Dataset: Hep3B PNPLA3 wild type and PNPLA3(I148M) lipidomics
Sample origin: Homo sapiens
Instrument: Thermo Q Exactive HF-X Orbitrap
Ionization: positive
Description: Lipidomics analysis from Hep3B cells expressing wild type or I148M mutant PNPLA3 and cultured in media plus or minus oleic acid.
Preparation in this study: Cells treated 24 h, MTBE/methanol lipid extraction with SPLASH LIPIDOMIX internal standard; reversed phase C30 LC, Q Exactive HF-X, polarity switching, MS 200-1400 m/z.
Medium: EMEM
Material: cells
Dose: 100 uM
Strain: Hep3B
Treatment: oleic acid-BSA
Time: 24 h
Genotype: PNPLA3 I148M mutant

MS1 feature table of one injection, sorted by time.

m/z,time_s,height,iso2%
893.7417,1150,2.1e6,-
1449.9755,1150,1.0e6,-
889.6671,1151,3.4e6,-
861.7730,1151,8.2e5,-
518.4928,1151,7.1e5,-
547.4715,1152,7.5e6,-
847.6778,1152,3.7e6,-
950.7796,1152,2.8e6,31
1427.9928,1152,1.8e6,46
1695.4414,1152,1.3e6,97
419.3151,1152,1.3e6,-
1593.3966,1152,1.3e6,69
1675.3849,1152,1.3e6,-
1643.4107,1152,1.1e6,105
882.7579,1152,1.1e6,-
863.6496,1152,1.0e6,-
1700.3971,1152,9.1e5,-
204.0976,1152,8.1e5,-
986.8840,1152,7.8e5,-
1674.3828,1152,7.0e5,-
915.6833,1153,4.9e6,-
1649.3677,1153,6.5e5,-
937.8001,1153,6.1e5,-
550.4907,1154,2.3e6,-
932.7692,1154,2.3e6,28
1669.4269,1154,1.7e6,102
704.6302,1154,1.3e6,-
595.4716,1154,9.2e5,-
1599.3556,1154,9.0e5,-
760.6726,1154,8.8e5,-
623.5024,1154,8.3e5,-
234.0971,1154,8.2e5,-
339.2890,1154,7.7e5,-
790.5881,1154,6.2e5,-
597.4863,1154,5.4e5,-
1001.9047,1154,5.2e5,-
523.4718,1155,1.7e6,-
860.7701,1155,1.3e6,-
1646.4279,1155,8.3e5,-
819.6359,1155,7.5e5,-
226.9511,1155,7.3e5,-
1624.3656,1155,6.7e5,-
839.6518,1155,4.8e6,24
874.7487,1155,4.5e6,19
519.4404,1155,4.0e6,-
825.6845,1155,2.9e6,-
573.4872,1155,2.4e6,-
1619.4117,1155,2.0e6,45
725.6871,1155,1.8e6,-
724.6804,1155,1.5e6,-
930.8477,1155,8.3e5,-
313.2732,1155,7.5e5,-
1476.9960,1155,7.0e5,-
825.6130,1155,5.9e5,-
204.6771,1155,5.4e5,-
1454.0094,1156,1.7e6,44
1681.4059,1156,1.3e6,108
467.3151,1156,1.2e6,-
1656.3938,1156,1.0e6,-
399.2516,1156,9.2e5,-
290.2687,1156,7.9e5,-
645.4915,1156,7.1e5,-
936.7419,1157,3.0e6,-
901.6464,1157,2.9e6,26
535.3776,1157,1.7e6,-
671.5034,1157,1.5e6,-
781.6128,1157,1.3e6,-
603.4401,1157,1.2e6,-
1267.1570,1157,1.1e6,-
739.5692,1157,9.8e5,-
523.3782,1157,8.9e5,-
713.5501,1157,8.9e5,-
604.4440,1157,8.0e5,-
714.5537,1157,7.9e5,-
441.2991,1157,7.1e5,-
1707.4255,1157,6.7e5,-
856.7386,1158,6.9e6,-
991.7138,1158,1.8e6,38
1250.1340,1158,1.4e6,48
1026.8129,1158,1.2e6,-
551.4993,1158,7.1e5,-
975.7408,1159,4.0e6,29
949.7249,1159,3.5e6,40
687.6305,1159,2.6e6,-
601.5183,1159,2.1e6,-
945.8213,1159,1.8e6,-
965.6993,1159,1.7e6,-
958.7847,1159,1.4e6,-
716.5513,1159,7.3e5,-
1433.0209,1159,7.0e5,-
939.7413,1159,5.8e5,-
1001.7538,1160,2.3e6,-
1023.8144,1160,2.1e6,-
1017.7294,1160,1.2e6,-
866.7781,1160,9.6e5,-
536.4375,1160,8.3e5,-
913.7247,1160,7.5e5,-
861.6946,1160,7.1e5,-
984.8011,1160,5.8e5,-
900.7645,1161,2.9e6,-
1566.4135,1161,7.9e5,-
811.6772,1162,3.4e6,-
865.6664,1162,3.3e6,-
886.7471,1162,1.3e6,-
862.7480,1162,1.1e6,-
1498.0551,1162,7.2e5,-
915.6837,1163,6.8e6,-
545.4555,1163,2.2e6,-
785.6624,1163,2.1e6,-
599.5024,1163,1.5e6,-
1460.0390,1163,9.0e5,-
639.5816,1163,8.9e5,-
391.2836,1163,7.1e5,-
837.6068,1163,5.9e5,-
836.7313,1163,5.6e5,-
950.7809,1164,4.6e6,-
1748.4777,1164,2.8e6,-
603.5339,1164,1.7e6,-
878.7303,1164,1.3e6,-
507.4400,1164,1.3e6,-
571.4710,1164,1.2e6,-
938.7845,1164,1.1e6,-
1683.4434,1164,1.1e6,58
1698.4586,1164,9.4e5,-
1695.4441,1164,9.3e5,-
994.8390,1164,9.2e5,-
495.4405,1164,8.0e5,-
1006.8664,1164,6.3e5,-
754.6915,1165,6.5e6,18
549.4872,1165,5.9e6,-
873.6929,1165,5.8e6,-
523.4719,1165,2.6e6,-
889.6670,1165,2.5e6,-
577.5172,1165,2.1e6,-
1771.4744,1165,2.0e6,-
812.6807,1165,1.6e6,-
1747.4752,1165,1.6e6,-
535.4714,1165,1.6e6,-
595.4713,1165,1.5e6,-
1497.0497,1165,1.2e6,-
394.3521,1165,1.0e6,-
1672.4441,1165,8.3e5,-
1727.4167,1165,8.2e5,-
679.6342,1165,8.1e5,-
223.6845,1165,7.6e5,-
223.6899,1165,7.3e5,-
976.7935,1165,6.7e6,-
683.6080,1165,4.1e6,-
912.6552,1165,3.8e6,-
928.9885,1165,3.4e6,-
649.5186,1165,3.1e6,-
930.0059,1165,2.1e6,-
894.8567,1165,2.1e6,-
921.6857,1165,2.1e6,-
961.7961,1165,1.7e6,-
1721.4582,1165,1.7e6,101
886.9808,1165,1.5e6,-
230.1879,1165,1.4e6,-
230.1947,1165,1.3e6,-
902.6293,1165,1.3e6,-
623.5014,1165,1.2e6,-
1736.4768,1165,1.0e6,-
887.9721,1165,8.9e5,-
230.4389,1165,8.6e5,-
887.7518,1165,8.3e5,-
931.0230,1165,8.1e5,-
912.7657,1165,7.6e5,-
1823.5060,1166,5.7e6,86
1797.4902,1166,3.7e6,82
621.4874,1166,3.3e6,-
962.8152,1166,2.7e6,-
913.6474,1166,2.2e6,-
904.7465,1166,1.8e6,-
1749.4806,1166,1.5e6,-
1829.4665,1166,1.3e6,-
1802.4472,1166,1.2e6,-
1710.4590,1166,1.1e6,-
1459.0351,1166,1.0e6,-
726.6903,1166,9.2e5,-
302.7893,1166,8.2e5,-
512.3001,1166,7.9e5,-
562.4908,1166,7.1e5,-
452.3943,1167,9.6e5,-
246.2424,1167,8.1e5,-
533.4561,1167,6.7e5,-
561.4870,1168,1.2e6,-
823.7545,1168,1.1e6,-
827.6520,1168,8.6e5,-
1849.5198,1168,7.3e5,-
708.6086,1168,6.1e5,-
205.0745,1168,5.6e5,-
796.7382,1169,3.9e6,-
1022.8158,1169,3.1e6,40
601.5181,1169,1.1e6,-
959.7881,1169,9.5e5,-
854.6721,1169,7.8e5,-
996.8002,1170,7.4e6,-
967.7137,1170,3.2e6,26
1565.4112,1170,2.6e6,60
369.3510,1170,2.3e6,-
888.7642,1170,2.0e6,-
1002.8090,1170,1.9e6,-
730.6609,1170,1.4e6,-
913.7254,1170,1.2e6,-
1549.3915,1170,9.9e5,-
856.7393,1171,4.7e6,-
887.7085,1171,1.3e6,-
516.5133,1171,8.7e5,-
932.9194,1171,7.4e5,-
837.6928,1172,3.5e6,22
968.9167,1172,2.6e6,26
863.7091,1172,1.9e6,-
951.8834,1172,1.7e6,-
853.6675,1172,1.2e6,-
993.7280,1172,1.1e6,-
234.0969,1172,8.5e5,-
563.5029,1172,6.9e5,-
915.7825,1172,5.2e5,-
970.7854,1173,5.0e6,-
1421.0194,1173,2.3e6,52
977.7547,1173,2.1e6,-
1001.8227,1173,1.1e6,-
813.6845,1173,1.1e6,-
1430.0109,1173,1.0e6,-
931.9148,1173,7.2e5,-
760.6743,1173,6.7e5,-
863.7520,1173,6.5e5,-
828.6551,1173,6.2e5,-
1028.8295,1173,5.3e5,-
969.8353,1173,1.9e6,-
955.7580,1173,1.6e6,-
383.3303,1173,1.4e6,-
1432.0147,1173,5.7e5,-
984.8030,1174,1.3e6,-
1267.1593,1174,1.2e6,-
971.7312,1174,8.9e5,-
1457.0288,1174,8.8e5,-
338.3412,1174,8.8e5,-
864.7590,1174,8.3e5,-
1452.9945,1174,6.6e5,-
891.6833,1175,6.2e6,22
926.7835,1175,6.2e6,17
571.4716,1175,2.2e6,-
912.7993,1175,1.4e6,-
438.3785,1175,1.1e6,-
960.7978,1175,9.1e5,-
1026.8316,1175,8.5e5,-
408.3679,1175,8.1e5,-
688.5202,1175,7.9e5,-
979.7633,1175,7.5e5,-
217.6900,1175,5.8e5,-
1473.0517,1176,7.2e6,42
917.6983,1176,6.6e6,27
1749.4913,1176,3.5e6,-
1723.4750,1176,2.6e6,-
625.5187,1176,1.9e6,-
938.8141,1176,1.9e6,-
878.3160,1176,1.4e6,-
863.2888,1176,1.3e6,-
970.8387,1176,1.3e6,-
864.2810,1176,1.1e6,-
1431.0120,1176,1.0e6,-
879.3303,1176,9.7e5,-
1728.4282,1176,9.7e5,-
224.1943,1176,8.6e5,-
313.1429,1176,6.3e5,-
1775.5078,1177,3.5e6,98
597.4871,1177,2.4e6,-
1801.5188,1177,2.1e6,102
904.6726,1177,2.0e6,-
944.7177,1177,2.0e6,-
879.7432,1177,1.9e6,-
888.9701,1177,1.9e6,-
1754.4454,1177,1.5e6,98
1697.4587,1177,1.3e6,-
1781.4623,1177,1.3e6,-
889.9600,1177,1.3e6,-
905.6903,1177,1.2e6,-
224.1882,1177,8.9e5,-
204.0976,1177,7.8e5,-
665.6547,1178,3.7e6,-
978.8126,1178,2.4e6,-
313.3210,1178,1.8e6,-
599.5022,1178,1.8e6,-
1730.4402,1178,1.5e6,-
1704.4299,1178,1.4e6,-
651.5337,1179,2.1e6,-
623.5029,1179,2.0e6,-
1647.4438,1179,1.8e6,-
1699.4737,1180,7.3e6,-
1673.4597,1180,5.8e6,-
703.6536,1180,1.3e6,-
217.1044,1180,1.3e6,-
496.4214,1180,1.2e6,-
815.6521,1180,3.7e6,-
863.7869,1180,1.8e6,-
205.4366,1180,1.4e6,-
282.2789,1180,1.0e6,-
1602.3804,1181,5.9e6,64
520.5082,1181,2.9e6,-
1619.3608,1181,1.7e6,-
820.3013,1181,1.5e6,-
205.4318,1181,1.3e6,-
663.6388,1181,1.1e6,-
841.6674,1182,4.9e6,38
1576.3687,1182,2.1e6,-
851.7535,1182,2.1e6,-
658.5958,1182,1.4e6,-
1545.3947,1183,5.5e6,60
1628.3925,1183,5.2e6,76
813.9051,1183,2.6e6,-
827.6561,1183,2.1e6,-
205.1860,1183,1.7e6,-
1654.4131,1184,4.6e6,64
839.5931,1184,3.1e6,-
302.7906,1184,1.7e6,-
803.7100,1184,1.7e6,-
205.1806,1184,1.6e6,-
855.0202,1184,1.6e6,-
828.6721,1184,1.3e6,-
867.6833,1185,6.5e6,-
854.0052,1185,3.6e6,-
211.6901,1185,1.8e6,-
932.8643,1185,1.7e6,-
211.9355,1185,1.6e6,-
847.2111,1185,1.5e6,-
846.3111,1185,1.4e6,-
339.2889,1185,1.4e6,-
985.8796,1186,3.5e6,-
1682.4362,1186,3.3e6,-
1680.4304,1186,2.9e6,-
211.6844,1186,1.6e6,-
211.9407,1186,1.4e6,-
846.2879,1186,1.2e6,-
927.7409,1187,6.3e6,-
623.5026,1187,4.0e6,-
1828.5374,1187,2.8e6,-
1706.4439,1187,2.6e6,-
943.7148,1187,2.6e6,-
829.7279,1187,2.2e6,-
1777.5185,1188,4.1e6,97
1731.4508,1188,3.0e6,-
1757.4645,1188,2.4e6,-
917.6989,1188,2.1e6,-
600.4676,1188,1.3e6,-
669.6259,1188,1.3e6,-
901.7250,1188,6.9e6,-
1250.1359,1188,3.0e6,-
888.7984,1188,2.9e6,-
1679.4900,1188,2.4e6,-
597.4873,1188,2.1e6,-
658.5096,1188,1.8e6,-
953.8022,1188,1.7e6,-
214.4721,1189,4.3e6,-
853.7165,1189,3.9e6,-
1681.4332,1189,3.9e6,-
1267.1612,1189,3.3e6,-
684.6110,1189,2.5e6,-
813.9093,1189,1.4e6,-
218.1885,1189,1.1e6,-
868.6862,1190,3.6e6,-
1707.4479,1190,2.8e6,-
718.6455,1190,2.5e6,-
724.6036,1190,2.0e6,-
875.7072,1190,1.6e6,-
218.1938,1190,9.9e5,-
704.6291,1191,1.8e6,-
725.6874,1191,1.2e6,-
855.7423,1192,2.0e6,-
702.6504,1192,2.0e6,-
1638.4623,1192,2.0e6,-
784.7296,1192,1.9e6,-
552.5064,1192,1.7e6,-
947.8437,1192,8.7e5,-
914.7774,1193,7.1e6,-
928.7940,1193,5.5e6,29
893.6986,1193,5.0e6,-
880.3540,1193,2.1e6,-
1733.4643,1193,1.6e6,-
760.5825,1193,1.5e6,-
920.8244,1193,1.2e6,-
954.8109,1194,3.6e6,-
627.5342,1194,2.1e6,-
986.8163,1194,1.9e6,-
1730.5162,1194,1.6e6,-
1754.5229,1195,6.3e6,-
919.7131,1195,4.2e6,-
1449.0508,1195,2.3e6,-
703.6552,1195,1.2e6,-
599.5030,1196,6.8e6,-
683.6564,1196,1.8e6,-
1756.5352,1196,1.3e6,-
1477.0742,1196,1.2e6,-
969.7295,1197,7.1e6,37
1830.5564,1197,6.8e6,-
1004.8256,1197,5.0e6,-
932.7765,1197,2.1e6,-
702.5356,1197,1.6e6,-
991.8501,1197,1.5e6,-
649.5186,1197,7.3e6,-
